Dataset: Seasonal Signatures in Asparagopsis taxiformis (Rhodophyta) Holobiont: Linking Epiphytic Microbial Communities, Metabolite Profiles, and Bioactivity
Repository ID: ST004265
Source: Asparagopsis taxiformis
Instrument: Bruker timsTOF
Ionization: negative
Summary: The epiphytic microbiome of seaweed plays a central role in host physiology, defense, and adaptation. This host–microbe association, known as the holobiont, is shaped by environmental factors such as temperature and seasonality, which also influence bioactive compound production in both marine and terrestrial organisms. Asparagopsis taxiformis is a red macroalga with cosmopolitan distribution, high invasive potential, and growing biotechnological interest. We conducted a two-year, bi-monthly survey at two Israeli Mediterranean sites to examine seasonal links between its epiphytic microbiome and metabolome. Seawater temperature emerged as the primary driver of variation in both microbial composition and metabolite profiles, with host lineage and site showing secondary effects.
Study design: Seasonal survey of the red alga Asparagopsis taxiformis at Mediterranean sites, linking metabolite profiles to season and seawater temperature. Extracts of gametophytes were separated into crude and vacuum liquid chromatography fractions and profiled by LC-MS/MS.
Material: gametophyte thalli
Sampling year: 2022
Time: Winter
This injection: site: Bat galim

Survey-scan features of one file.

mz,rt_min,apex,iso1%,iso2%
668.9594,6.46,3.6e3,-,-
766.4283,6.46,3.0e3,-,-
760.4318,6.46,2.9e3,-,-
758.4243,6.46,2.0e3,-,-
414.7480,6.46,1.9e3,-,-
622.6232,6.46,1.9e3,-,-
716.9450,6.46,1.8e3,-,-
118.9116,6.46,1.1e3,-,-
583.6505,6.48,4.9e3,-,-
670.9575,6.48,4.0e3,-,-
638.5123,6.48,3.5e3,-,-
575.6580,6.48,3.1e3,-,-
499.7288,6.48,2.7e3,-,-
1000.2749,6.48,1.9e3,-,-
636.6568,6.48,1.2e3,-,-
277.1845,6.50,5.4e3,-,-
208.8292,6.50,3.0e3,-,-
290.8163,6.50,2.5e3,-,-
292.8143,6.50,2.2e3,-,-
444.8117,6.50,2.0e3,-,-
704.6490,6.50,2.0e3,-,-
658.6422,6.50,1.9e3,-,-
702.6518,6.50,1.9e3,-,-
606.6637,6.50,1.7e3,-,-
446.8099,6.50,1.6e3,-,-
706.6479,6.50,1.6e3,-,-
611.0137,6.50,1.6e3,-,-
812.4302,6.50,1.4e3,-,-
708.4203,6.52,5.6e3,-,-
620.5702,6.52,4.2e3,-,-
588.5962,6.52,4.1e3,-,-
656.6547,6.52,3.3e3,-,-
533.8879,6.52,3.2e3,-,-
520.6534,6.52,2.7e3,-,-
592.5767,6.52,2.1e3,-,-
342.7486,6.52,2.1e3,-,-
700.4280,6.52,2.1e3,-,-
338.7528,6.52,2.0e3,-,-
552.7514,6.52,1.8e3,-,-
584.6027,6.52,1.7e3,-,-
516.6965,6.52,1.2e3,-,-
574.7395,6.54,4.0e3,-,-
586.5997,6.54,3.5e3,-,-
614.5763,6.54,3.2e3,-,-
674.5167,6.54,3.2e3,-,-
654.6610,6.54,3.1e3,-,-
678.5097,6.54,2.9e3,-,-
672.5189,6.54,2.7e3,-,-
340.8312,6.54,1.9e3,-,-
818.4540,6.54,1.8e3,-,-
255.2338,6.54,1.1e3,-,-
682.5037,6.56,5.2e3,-,-
680.5059,6.56,4.6e3,-,-
684.5035,6.56,3.6e3,-,-
676.5145,6.56,2.7e3,-,-
206.8313,6.56,2.7e3,-,-
262.9214,6.56,2.3e3,-,-
212.8381,6.56,1.7e3,-,-
620.7554,6.56,1.6e3,-,-
578.7353,6.56,1.5e3,-,-
457.9468,6.56,1.4e3,-,-
288.7381,6.58,3.9e3,-,-
340.7507,6.58,3.6e3,-,-
576.7373,6.58,2.9e3,-,-
271.2281,6.58,2.4e3,-,-
634.6589,6.58,1.7e3,-,-
528.7503,6.58,1.3e3,-,-
226.8331,6.58,1.2e3,-,-
630.6630,6.60,2.6e3,-,-
632.6612,6.60,2.6e3,-,-
138.9406,6.60,1.5e3,-,-
724.5127,6.62,3.4e3,-,-
473.0742,6.62,3.2e3,-,-
722.5146,6.62,2.7e3,-,-
824.4962,6.62,2.7e3,-,-
726.5109,6.62,2.5e3,-,-
475.0717,6.62,2.1e3,-,-
471.0754,6.62,2.0e3,-,-
124.9244,6.62,1.8e3,-,-
826.4939,6.62,1.7e3,-,-
126.9209,6.62,1.7e3,-,-
734.9550,6.62,1.7e3,-,-
425.1588,6.64,4.0e3,-,-
145.0505,6.64,3.7e3,-,-
274.8215,6.64,3.3e3,-,-
828.3900,6.64,3.0e3,-,-
276.8193,6.64,3.0e3,-,-
818.4014,6.64,2.6e3,-,-
822.4986,6.64,2.6e3,-,-
431.1714,6.66,4.7e3,-,-
452.6985,6.66,3.0e3,-,-
297.1535,6.66,2.7e3,-,-
535.9033,6.66,2.7e3,-,-
838.4235,6.66,1.8e3,-,-
768.5169,6.66,1.3e3,-,-
710.5154,6.68,4.6e3,-,-
712.5152,6.68,4.6e3,-,-
714.5136,6.68,4.1e3,-,-
778.3794,6.68,4.0e3,-,-
780.3779,6.68,3.9e3,-,-
